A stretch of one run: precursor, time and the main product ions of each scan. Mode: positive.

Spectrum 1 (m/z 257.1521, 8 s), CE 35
212.0950, 999

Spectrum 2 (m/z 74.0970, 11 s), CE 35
74.0608, 37
74.0971, 999
74.1137, 24

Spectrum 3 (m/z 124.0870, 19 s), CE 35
101.0251, 20
124.0871, 999

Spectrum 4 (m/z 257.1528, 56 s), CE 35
194.1185, 31
194.1379, 48
212.0950, 999
240.1438, 27

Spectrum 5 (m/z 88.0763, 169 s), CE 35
51.6679, 145
58.5892, 137
64.5437, 131
66.6109, 135
71.2750, 182
72.0814, 999
76.4642, 134
82.6759, 134
85.5531, 164

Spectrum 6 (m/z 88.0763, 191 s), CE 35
61.8781, 114
64.3340, 122
72.0816, 999
72.8235, 118

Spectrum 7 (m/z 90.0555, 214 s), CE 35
72.0816, 999
72.9161, 178
90.0558, 339

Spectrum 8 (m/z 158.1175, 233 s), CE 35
112.0761, 9
158.1176, 999

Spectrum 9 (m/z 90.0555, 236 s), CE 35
72.0815, 999
73.9770, 130
90.0555, 186

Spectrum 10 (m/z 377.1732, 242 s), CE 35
212.0950, 999

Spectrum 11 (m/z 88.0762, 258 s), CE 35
50.3472, 93
50.7052, 81
60.6228, 84
61.5619, 123
62.0386, 95
66.2772, 100
68.2526, 108
70.0662, 121
72.0814, 999

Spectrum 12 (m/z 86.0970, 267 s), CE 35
56.7197, 25
60.3613, 34
69.0705, 76
86.0970, 999

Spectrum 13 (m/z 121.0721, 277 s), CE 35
60.0791, 117
61.0405, 515
62.0438, 356
63.0418, 121
63.0446, 706
100.0247, 976
118.0351, 999

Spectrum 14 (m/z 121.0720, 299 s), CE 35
61.0404, 999

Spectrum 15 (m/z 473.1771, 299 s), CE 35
137.0458, 999
188.0706, 22

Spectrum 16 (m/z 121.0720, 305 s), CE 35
58.0333, 79
80.0504, 91
82.0142, 99
100.0248, 753
118.0351, 999

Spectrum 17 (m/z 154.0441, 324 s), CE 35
55.5529, 84
59.9107, 117
60.5764, 92
95.0610, 120
110.0715, 999
141.2913, 141

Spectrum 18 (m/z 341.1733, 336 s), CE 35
212.0949, 999

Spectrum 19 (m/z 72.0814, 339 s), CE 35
53.0395, 22
55.0550, 56
56.0503, 47
57.0581, 242
72.0815, 999

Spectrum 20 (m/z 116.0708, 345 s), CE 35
70.0658, 999
116.0709, 460

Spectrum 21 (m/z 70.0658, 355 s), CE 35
68.0502, 18
70.0659, 999

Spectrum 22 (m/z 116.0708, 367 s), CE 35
70.0658, 999
116.0709, 465

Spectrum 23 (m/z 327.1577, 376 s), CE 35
212.0950, 999

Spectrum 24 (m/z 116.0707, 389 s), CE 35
70.0658, 999
116.0709, 441

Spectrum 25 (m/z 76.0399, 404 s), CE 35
60.6588, 391
72.3181, 392
72.8705, 463
74.4962, 427
76.0400, 999

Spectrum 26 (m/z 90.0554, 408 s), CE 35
61.9468, 35
72.0815, 377
73.0848, 39
90.0555, 999

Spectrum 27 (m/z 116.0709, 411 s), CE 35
70.0658, 999
116.0709, 460

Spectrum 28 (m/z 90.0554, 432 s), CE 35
51.7753, 48
56.1517, 59
58.3657, 45
66.2944, 55
71.4270, 55
85.4559, 53
90.0555, 999

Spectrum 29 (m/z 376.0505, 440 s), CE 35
126.0221, 999

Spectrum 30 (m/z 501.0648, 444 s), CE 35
126.0221, 999
251.0368, 46

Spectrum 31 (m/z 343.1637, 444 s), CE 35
90.0554, 36
132.0768, 327
212.0667, 24
212.0949, 999

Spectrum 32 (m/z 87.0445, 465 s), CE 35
61.0291, 6
69.0341, 9
69.0534, 10
70.0376, 203
87.0446, 999

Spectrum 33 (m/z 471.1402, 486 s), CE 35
86.0970, 36
184.0734, 999

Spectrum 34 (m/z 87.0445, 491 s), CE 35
69.0342, 15
69.0537, 12
70.0375, 199
76.0890, 5
87.0446, 999

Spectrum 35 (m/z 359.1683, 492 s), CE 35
86.0969, 59
125.0000, 29
184.0733, 999
212.0949, 137

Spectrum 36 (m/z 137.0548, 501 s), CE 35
56.9656, 999
97.9919, 115
116.0028, 118
128.8283, 97

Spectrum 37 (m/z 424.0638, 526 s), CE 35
142.0264, 999

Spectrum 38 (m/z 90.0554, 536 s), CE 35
72.0815, 999
90.0555, 414

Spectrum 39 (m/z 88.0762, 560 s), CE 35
50.5187, 135
72.0814, 999
74.8939, 144
76.7543, 187
81.2502, 144
84.9591, 130

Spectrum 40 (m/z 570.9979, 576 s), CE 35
97.0288, 123
136.0618, 999
178.0723, 274
214.0720, 74
232.0828, 380
250.0936, 101
298.8970, 97
316.9072, 385
335.9740, 39
353.9855, 61
370.0398, 41
376.9075, 152
388.0500, 113
415.9400, 68
433.9499, 85
450.0053, 108
468.0165, 393
529.9734, 117

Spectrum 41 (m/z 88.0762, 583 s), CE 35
51.5315, 163
55.1947, 201
55.6516, 160
57.0479, 169
58.2226, 213
60.3843, 181
65.9590, 220
67.4850, 154
72.0815, 999
77.2675, 219

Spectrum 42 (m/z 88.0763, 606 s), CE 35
50.0179, 158
65.0026, 133
65.3605, 151
72.0815, 999

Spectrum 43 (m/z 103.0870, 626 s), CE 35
69.0342, 22
86.0606, 999
86.0815, 25
103.0870, 21

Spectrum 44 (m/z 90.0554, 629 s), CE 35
72.0819, 999
90.0556, 346

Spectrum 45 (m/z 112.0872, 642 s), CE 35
72.0816, 653
86.0602, 713
86.0721, 999
96.0815, 599

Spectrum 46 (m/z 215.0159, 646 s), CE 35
74.0973, 158
91.0954, 137
132.9433, 132
215.0155, 999

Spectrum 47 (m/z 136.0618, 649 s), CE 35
72.0726, 60
119.0812, 123
136.0617, 999

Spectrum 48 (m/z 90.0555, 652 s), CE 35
59.5142, 173
72.0815, 999

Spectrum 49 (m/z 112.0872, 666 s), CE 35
52.3364, 519
53.4896, 502
64.8120, 578
65.6808, 558
83.8509, 687
86.0719, 767
86.5549, 638
91.2870, 999
95.5915, 648
108.5356, 600

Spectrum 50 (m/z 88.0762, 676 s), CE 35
60.6288, 124
69.4809, 129
72.0814, 999

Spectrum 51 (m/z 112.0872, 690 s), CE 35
51.7703, 573
55.5762, 451
58.4118, 478
78.8530, 529
86.0719, 999
91.2879, 887
96.7088, 584

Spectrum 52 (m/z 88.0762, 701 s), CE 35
56.3892, 178
70.6238, 181
72.0814, 999

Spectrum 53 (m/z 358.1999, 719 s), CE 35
212.0950, 999

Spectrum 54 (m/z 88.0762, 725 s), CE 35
53.8647, 130
60.3046, 167
67.0452, 194
68.6024, 183
70.9415, 174
72.0813, 999

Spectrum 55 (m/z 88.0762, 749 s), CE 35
55.4560, 163
55.6144, 183
60.1943, 195
71.1846, 172
72.0813, 999
85.2789, 196

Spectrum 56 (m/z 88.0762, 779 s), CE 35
58.1851, 144
59.4304, 144
72.0814, 999
78.1517, 160

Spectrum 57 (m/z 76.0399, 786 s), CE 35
56.4448, 991
64.9588, 835
65.9045, 899
66.5058, 999
68.9468, 852

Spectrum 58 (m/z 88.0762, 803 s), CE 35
60.8221, 195
63.3610, 213
72.0817, 999
82.8939, 199
85.2377, 199

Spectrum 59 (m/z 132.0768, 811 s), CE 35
86.0607, 202
86.0970, 817
90.0554, 999
132.0773, 677

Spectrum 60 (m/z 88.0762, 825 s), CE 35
53.9913, 164
56.0418, 173
71.3323, 186
72.0814, 999
85.2517, 191

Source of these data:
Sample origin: Mus musculus
Mass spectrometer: Thermo Q Exactive Orbitrap
Run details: treatment: 13C-glucose infusion of dam for 3 hours; genotype: Akita diabetic dam; health: diabetic pregnancy (hyperglycemic); time: embryonic day 18; material: fetal brain; chromatography: HILIC; SeQuant ZIC-HILIC (150 x 2.1mm,5um)
Data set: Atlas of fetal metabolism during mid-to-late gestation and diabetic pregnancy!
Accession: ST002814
